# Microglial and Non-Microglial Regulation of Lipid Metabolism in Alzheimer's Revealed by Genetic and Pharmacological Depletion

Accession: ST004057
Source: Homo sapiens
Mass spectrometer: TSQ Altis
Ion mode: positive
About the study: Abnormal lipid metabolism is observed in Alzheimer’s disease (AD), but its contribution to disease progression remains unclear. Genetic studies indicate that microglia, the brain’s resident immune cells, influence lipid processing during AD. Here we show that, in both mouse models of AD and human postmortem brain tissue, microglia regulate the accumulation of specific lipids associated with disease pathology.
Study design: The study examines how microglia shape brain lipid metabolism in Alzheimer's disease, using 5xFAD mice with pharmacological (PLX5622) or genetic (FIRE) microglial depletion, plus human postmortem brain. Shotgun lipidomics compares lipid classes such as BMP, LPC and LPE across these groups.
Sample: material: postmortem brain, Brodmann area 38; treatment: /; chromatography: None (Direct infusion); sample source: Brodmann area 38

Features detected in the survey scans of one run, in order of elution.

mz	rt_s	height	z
984.1	7	2.2e5	-
997.3	9	2.2e5	-
569.7	10	2.3e5	-
888.2	11	2.5e5	-
981.7	11	2.4e5	-
954.2	11	2.0e5	-
879.0	12	2.0e5	-
975.1	13	2.4e5	1
995.8	13	2.0e5	-
941.1	13	1.4e5	-
905.9	14	2.7e5	-
882.0	14	2.6e5	-
554.1	14	2.5e5	-
925.8	14	2.3e5	-
929.1	14	2.2e5	-
881.0	15	2.2e5	-
964.0	15	2.2e5	-
871.0	16	2.7e5	-
885.1	16	2.6e5	-
990.0	16	2.4e5	-
926.3	16	2.3e5	-
998.8	16	2.3e5	-
700.0	20	2.6e5	-
852.9	20	2.5e5	-
594.6	21	2.6e5	-
678.7	21	2.2e5	-
861.8	21	2.1e5	-
616.1	22	2.1e5	-
620.6	22	2.1e5	-
825.0	23	2.2e5	-
851.8	24	2.1e5	-
933.0	24	2.1e5	-
519.3	25	2.5e5	-
667.6	25	2.4e5	-
599.6	25	2.2e5	-
935.1	25	1.8e5	-
603.9	26	2.6e5	-
927.4	26	2.4e5	-
539.5	26	2.3e5	-
591.5	26	2.3e5	-
868.0	26	2.2e5	-
987.9	26	2.0e5	-
665.2	27	2.7e5	-
903.2	28	2.6e5	-
856.2	28	2.5e5	-
985.4	28	2.4e5	-
864.3	28	2.4e5	-
926.4	28	2.2e5	-
544.7	28	1.8e5	-
619.7	29	2.6e5	-
942.1	29	2.6e5	-
978.2	29	2.0e5	-
548.4	30	2.6e5	-
990.1	30	2.2e5	1
585.6	31	2.7e5	-
894.6	31	2.6e5	-
702.2	31	2.4e5	-
979.9	31	2.4e5	-
934.2	31	2.4e5	-
935.5	31	2.1e5	-
977.2	31	1.9e5	-
554.5	31	1.7e5	-
836.1	32	2.5e5	-
570.1	32	2.2e5	-
510.1	32	2.1e5	-
911.1	32	1.9e5	-
627.6	33	2.7e5	-
981.3	33	2.5e5	-
663.9	33	2.4e5	-
591.1	33	2.3e5	-
896.7	34	2.6e5	-
893.9	34	2.6e5	-
887.6	34	2.5e5	-
673.5	34	2.5e5	-
907.1	34	2.4e5	-
949.2	34	2.1e5	-
859.3	34	2.0e5	-
597.7	35	2.6e5	-
892.2	35	2.4e5	-
985.6	35	2.3e5	-
981.7	36	2.6e5	-
928.2	36	2.6e5	-
912.2	36	2.5e5	-
998.5	36	2.5e5	-
986.1	36	2.5e5	-
935.9	36	2.4e5	-
939.9	36	2.4e5	-
555.6	36	2.4e5	-
665.8	36	2.3e5	-
863.9	36	2.3e5	-
554.0	36	2.2e5	-
824.0	37	2.5e5	-
690.0	37	2.4e5	-
989.0	37	2.4e5	-
584.3	37	2.3e5	-
563.9	37	2.3e5	-
979.2	37	2.1e5	-
543.3	37	2.1e5	-
984.5	38	2.6e5	-
925.4	38	2.6e5	-
965.7	38	2.4e5	-
597.3	38	2.4e5	-
842.2	38	2.2e5	-
980.8	38	2.2e5	-
644.2	38	2.1e5	-
858.1	38	1.9e5	-
903.5	39	2.6e5	-
960.4	39	2.5e5	-
983.8	39	2.2e5	-
939.5	39	2.2e5	-
882.3	39	1.6e5	-
970.4	40	2.6e5	-
875.9	40	2.5e5	-
963.7	40	2.4e5	-
959.2	40	2.3e5	-
506.2	40	2.2e5	-
954.3	41	2.6e5	-
989.6	41	2.5e5	-
585.4	42	2.6e5	-
678.1	42	2.6e5	-
870.0	42	2.5e5	-
955.6	42	2.4e5	-
942.1	42	2.3e5	-
584.1	42	2.3e5	-
920.3	42	2.2e5	-
875.0	43	2.5e5	-
628.2	43	2.3e5	-
922.0	43	2.3e5	-
561.3	44	2.6e5	-
883.0	44	2.5e5	-
591.2	44	2.5e5	-
971.7	44	2.2e5	1
649.8	45	2.6e5	-
960.8	45	2.4e5	-
997.4	45	2.4e5	-
957.1	45	2.3e5	-
604.8	46	2.7e5	-
588.3	46	2.7e5	-
951.6	46	2.5e5	-
888.2	46	2.4e5	-
936.8	46	2.2e5	-
520.2	46	1.7e5	-
690.5	47	2.7e5	-
585.1	47	2.4e5	-
963.2	47	2.4e5	-
885.1	48	2.5e5	-
951.0	48	2.3e5	-
582.6	48	2.3e5	-
976.0	48	2.3e5	-
934.1	48	2.2e5	-
926.3	48	2.2e5	-
873.9	48	2.1e5	-
517.8	48	2.1e5	-
534.3	48	1.9e5	-
500.3	48	1.6e5	-
968.6	49	2.6e5	-
648.1	49	2.6e5	-
641.7	49	2.5e5	-
983.5	49	2.5e5	-
616.3	49	2.4e5	-
580.1	49	2.4e5	-
937.7	49	2.3e5	-
977.5	49	2.1e5	-
980.5	49	2.1e5	-
993.1	49	2.0e5	-
995.2	49	2.0e5	-
559.7	49	1.8e5	-
542.8	49	1.8e5	-
587.8	50	2.4e5	-
731.3	50	2.3e5	-
956.1	50	2.3e5	-
602.5	50	2.1e5	-
541.3	50	2.0e5	-
549.4	50	2.0e5	-
640.0	51	2.6e5	-
970.2	51	2.3e5	-
593.7	51	1.9e5	-
533.7	51	1.8e5	-
910.2	52	2.7e5	-
649.5	52	2.5e5	-
881.3	52	2.5e5	-
967.3	53	2.4e5	-
966.0	53	2.3e5	-
727.9	53	2.3e5	-
558.4	53	1.7e5	-
920.6	54	2.6e5	-
998.8	54	2.5e5	-
994.8	54	2.1e5	-
973.9	54	1.9e5	-
520.5	54	1.7e5	-
579.6	54	1.6e5	-
938.2	55	2.6e5	-
530.1	55	2.6e5	-
686.0	55	2.5e5	-
663.0	55	2.5e5	-
962.1	55	2.4e5	-
509.3	55	2.4e5	-
582.4	55	2.4e5	-
997.8	55	2.2e5	-
584.5	55	2.2e5	-
